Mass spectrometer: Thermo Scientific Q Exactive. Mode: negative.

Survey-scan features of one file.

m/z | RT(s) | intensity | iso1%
134.047 | 1033 | 4.9e6 | -
696.988 | 1034 | 1.4e6 | -
305.194 | 1034 | 1.5e6 | -
493.994 | 1034 | 1.2e6 | -
141.072 | 1034 | 5.6e6 | -
446.964 | 1034 | 1.8e6 | -
627.975 | 1035 | 1.7e6 | -
106.041 | 1035 | 1.0e6 | -
140.961 | 1035 | 5.5e6 | -
225.024 | 1035 | 3.7e6 | -
305.199 | 1035 | 1.2e6 | -
306.019 | 1035 | 9.9e5 | -
832.981 | 1036 | 1.2e6 | -
143.023 | 1036 | 1.0e6 | -
141.070 | 1036 | 1.1e7 | -
209.004 | 1036 | 1.4e6 | -
223.129 | 1038 | 1.5e6 | -
756.039 | 1038 | 1.3e6 | -
96.970 | 1038 | 4.5e6 | -
709.978 | 1039 | 1.8e6 | -
83.025 | 1039 | 1.7e6 | -
291.007 | 1039 | 1.6e6 | -
106.041 | 1039 | 1.4e6 | -
142.020 | 1039 | 5.9e7 | -
345.015 | 1039 | 3.2e7 | -
306.026 | 1039 | 2.5e7 | 20
388.030 | 1039 | 1.9e7 | -
427.018 | 1039 | 1.6e7 | -
492.990 | 1039 | 9.7e6 | -
903.004 | 1039 | 4.8e6 | -
879.043 | 1039 | 3.9e6 | -
373.010 | 1039 | 1.1e6 | -
428.022 | 1040 | 2.0e6 | 26
850.022 | 1040 | 1.6e6 | -
791.981 | 1040 | 1.4e6 | -
780.502 | 1040 | 1.1e6 | -
223.125 | 1041 | 1.9e6 | -
891.023 | 1041 | 1.2e6 | 29
224.023 | 1042 | 1.9e7 | -
739.500 | 1042 | 1.4e6 | -
